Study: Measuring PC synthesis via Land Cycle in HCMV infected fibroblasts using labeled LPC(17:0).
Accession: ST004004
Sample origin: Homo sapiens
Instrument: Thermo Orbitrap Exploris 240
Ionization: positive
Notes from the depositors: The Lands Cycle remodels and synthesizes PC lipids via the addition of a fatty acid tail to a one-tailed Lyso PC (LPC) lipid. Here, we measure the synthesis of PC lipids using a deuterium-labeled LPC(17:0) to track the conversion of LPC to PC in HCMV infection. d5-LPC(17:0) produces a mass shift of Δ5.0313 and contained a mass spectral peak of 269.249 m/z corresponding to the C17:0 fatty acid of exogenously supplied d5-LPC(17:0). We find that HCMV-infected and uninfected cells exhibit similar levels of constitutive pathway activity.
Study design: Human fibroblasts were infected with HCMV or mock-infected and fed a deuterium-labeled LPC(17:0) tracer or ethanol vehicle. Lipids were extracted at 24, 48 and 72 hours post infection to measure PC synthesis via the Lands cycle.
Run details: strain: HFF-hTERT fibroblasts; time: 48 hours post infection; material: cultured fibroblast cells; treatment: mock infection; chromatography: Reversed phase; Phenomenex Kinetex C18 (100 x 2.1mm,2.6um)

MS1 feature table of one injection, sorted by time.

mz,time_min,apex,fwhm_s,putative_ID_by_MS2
880.5909,6.73,6.1e6,5,PI 36:2; C45H83O13P [M+NH4]+
804.5534,6.73,5.0e6,7,C46H79NO8P+
603.5347,6.73,2.9e6,5,C39H71O4+
691.5746,6.73,1.8e6,5,
359.0285,6.73,1.5e6,5,
703.5745,6.74,5.6e8,6,
718.5378,6.74,6.1e7,7,
725.5566,6.74,2.8e7,7,
764.6394,6.74,3.8e6,6,
729.5703,6.74,2.8e6,7,
762.5038,6.74,2.6e6,5,
742.5383,6.74,2.5e6,7,C41H77NO8P+
740.5202,6.74,2.0e6,10,
531.4074,6.74,1.9e6,4,C30H59O5S+
928.5912,6.74,1.6e6,5,PI 40:6; C49H83O13P [M+NH4]+
793.5429,6.74,1.5e6,7,
1077.3418,6.74,1.4e6,4,
726.0586,6.74,1.1e6,6,
676.4911,6.74,1.0e6,4,C36H71NO8P+
664.5272,6.74,9.0e5,6,
1406.1419,6.75,2.8e6,4,
741.5261,6.75,1.5e6,7,
1077.8443,6.76,8.4e5,2,
904.5904,6.78,1.1e7,6,
738.5069,6.78,3.5e6,7,
627.5343,6.78,2.7e6,9,C41H72O5 [M+H-H2O]+
887.5634,6.78,2.6e6,7,
823.5595,6.78,1.3e6,4,
763.5591,6.78,9.9e5,5,
369.2999,6.79,4.5e6,10,C22H41O4+
776.5801,6.79,4.3e6,6,C42H83NO9P+
909.5461,6.79,3.1e6,5,
715.5099,6.79,8.4e5,7,
700.5722,6.81,1.9e6,4,HexCer 34:1;O2; C40H77NO8 [M+H]+
722.5524,6.81,1.4e6,4,
782.5324,6.81,1.3e6,6,
780.5535,6.83,1.7e7,12,
799.5600,6.83,1.5e6,5,
714.5059,6.83,1.4e6,9,C39H73NO8P+
600.5198,6.83,1.2e6,8,
